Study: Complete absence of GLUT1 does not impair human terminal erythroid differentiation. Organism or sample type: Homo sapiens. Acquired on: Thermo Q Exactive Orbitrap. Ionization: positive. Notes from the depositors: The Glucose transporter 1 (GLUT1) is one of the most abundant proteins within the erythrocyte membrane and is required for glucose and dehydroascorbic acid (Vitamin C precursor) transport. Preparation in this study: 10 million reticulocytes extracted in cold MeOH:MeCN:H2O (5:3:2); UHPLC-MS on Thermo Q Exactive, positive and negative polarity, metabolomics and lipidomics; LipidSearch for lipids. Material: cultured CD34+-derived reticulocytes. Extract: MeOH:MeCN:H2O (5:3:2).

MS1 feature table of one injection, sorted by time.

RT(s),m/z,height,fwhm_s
140,308.294,1.6e4,3
140,352.291,1.4e4,17
140,385.346,1.4e4,6
140,348.287,1.3e4,2
140,672.456,9.3e3,9
140,773.552,6.5e3,4
140,403.357,5.8e4,3
140,425.339,5.8e4,4
140,283.263,3.7e4,4
140,158.964,3.2e4,29
140,448.414,1.7e4,3
140,96.922,1.4e4,16
140,736.490,1.4e4,6
140,841.576,1.2e4,21
140,241.141,1.1e4,8
140,856.578,7.8e3,7
140,795.607,7.6e3,3
140,790.568,7.1e3,5
140,510.392,6.6e3,5
140,172.152,6.2e3,4
140,399.764,6.0e3,4
141,774.538,9.2e4,33
141,321.240,4.0e4,5
141,722.506,2.8e4,3
141,284.295,2.4e4,3
141,299.258,1.9e4,4
141,797.524,1.8e4,28
141,814.531,1.2e4,34
141,778.535,1.2e4,18
141,693.396,1.1e4,2
141,537.535,1.0e4,9
141,803.573,1.0e4,21
141,728.519,8.8e3,15
141,711.408,5.3e4,2
141,678.478,2.7e4,3
141,261.242,7.9e3,2
142,520.436,5.3e4,5
142,634.452,2.6e4,2
142,575.514,2.3e4,5
142,541.352,2.0e4,2
142,399.271,1.6e4,4
142,739.509,1.6e4,13
142,355.245,1.3e4,2
142,200.972,8.0e3,6
142,207.174,7.9e3,3
142,822.634,6.3e3,4
142,240.109,6.1e3,5
142,659.475,1.8e5,2
142,401.341,1.4e5,4
142,682.551,1.1e5,2
142,80.949,1.1e5,37
142,695.412,4.8e4,2
142,82.946,4.4e4,35
142,590.426,4.0e4,2
142,216.923,2.3e4,28
142,690.457,2.2e4,3
142,305.245,1.4e4,24
142,383.330,1.3e4,4
142,774.631,8.3e3,7
142,190.902,7.9e3,5
142,215.089,7.5e3,8
142,267.268,7.5e3,5
143,546.399,3.0e4,2
143,487.386,2.1e4,2
143,363.250,1.6e4,3
144,419.276,2.6e4,2
144,502.373,2.1e4,2
144,507.329,1.9e4,2
144,458.347,1.7e4,2
144,90.977,1.1e5,36
144,477.335,3.8e4,1
144,542.425,2.3e4,2
144,375.250,2.0e4,2
144,414.321,1.3e4,2
144,340.393,1.2e4,7
144,272.258,1.2e4,5
144,760.489,1.1e4,8
144,170.154,8.6e3,12
144,195.123,8.1e3,3
144,859.586,7.3e3,5
144,452.394,7.0e3,6
144,171.099,6.9e3,7
144,224.063,2.6e5,2
144,299.079,2.4e5,2
144,322.077,1.5e5,2
144,248.059,1.4e5,2
144,355.069,1.3e5,2
144,207.033,8.8e4,2
144,241.074,8.3e4,2
144,150.044,8.0e4,2
144,299.061,6.9e4,2
144,429.088,6.1e4,2
144,467.124,5.4e4,2
144,191.071,5.2e4,2
144,489.106,5.0e4,2
144,174.040,4.9e4,2
144,168.055,3.5e4,2
144,264.090,3.2e4,2
144,449.113,3.0e4,2
144,498.399,2.6e4,2
144,169.052,2.2e4,2
144,505.081,1.5e4,2
144,90.508,1.2e4,4
144,503.355,9.7e3,2
144,90.056,7.9e3,11
144,206.067,7.4e3,9
145,557.503,3.8e4,6
145,454.373,3.8e4,2
145,738.505,3.6e4,13
145,495.346,3.2e4,2
145,459.329,2.8e4,2
145,512.182,2.8e4,2
145,225.043,2.3e4,2
145,398.842,1.4e4,48
145,622.407,9.4e3,7
145,716.446,8.4e3,6
145,131.534,8.0e3,4
145,408.368,7.6e3,5
145,117.102,7.4e3,5
145,807.631,6.1e3,6
145,415.302,5.3e4,2
145,410.347,3.5e4,2
145,366.321,3.1e4,2
145,147.080,2.5e4,2
145,394.352,2.4e4,2
145,349.294,2.2e4,2
145,694.464,1.2e4,6
145,534.451,1.0e4,5
145,798.528,8.7e3,12
146,530.323,1.4e5,3
146,327.250,1.1e5,2
146,305.268,4.6e4,2
146,552.305,3.9e4,3
146,322.295,3.3e4,2
146,350.326,2.7e4,2
146,283.224,1.6e5,2
146,261.242,5.2e4,2
146,283.144,4.0e4,2
146,228.232,3.4e4,3
146,98.072,3.1e4,2
146,97.077,1.9e4,2
146,70.066,1.1e4,14
146,142.111,7.9e3,68
147,276.119,1.3e4,95
147,441.297,1.2e4,19
147,419.315,1.1e4,8
147,119.090,1.0e4,65
147,415.357,9.9e3,3
147,103.132,7.5e3,12
147,227.125,7.2e3,3
147,657.435,2.6e5,2
147,702.493,2.5e5,2
147,601.373,2.1e5,2
147,267.122,1.3e5,2
147,323.185,1.2e5,2
147,489.248,8.8e4,2
147,527.300,6.7e4,2
147,558.318,4.8e4,3
147,107.050,3.6e4,2
147,747.404,3.4e4,2
147,309.203,3.3e4,2
147,737.376,3.2e4,2
147,163.112,2.8e4,2
148,251.046,5.0e4,2
148,466.292,4.7e4,4
148,677.401,3.6e4,3
148,655.419,3.0e4,2
148,259.169,2.6e4,3
148,644.494,3.5e4,5
148,562.327,2.9e4,8
148,605.423,2.6e4,3
148,614.340,2.1e4,9
148,488.274,1.6e4,3
148,635.128,1.6e4,3
148,649.448,1.3e4,4
148,711.540,1.1e4,20
148,734.560,1.0e4,40
148,628.194,7.7e3,11
148,257.136,6.7e3,7
149,600.467,7.2e4,3
149,184.889,1.3e4,25
149,315.229,1.2e4,4
149,658.204,9.7e3,3
149,132.102,9.2e3,66
149,646.278,7.8e3,11
149,556.441,1.3e5,3
149,561.395,4.8e4,3
149,604.311,1.3e4,10
149,86.061,9.5e3,8
149,392.287,8.9e3,25
149,584.472,8.8e3,2
149,267.268,8.8e3,4
149,790.563,8.2e3,6
149,774.632,7.0e3,14
149,218.920,6.7e3,8
150,512.415,2.2e5,3
150,517.371,7.6e4,3
150,420.214,5.3e4,2
150,480.308,4.6e4,4
150,540.446,2.1e4,3
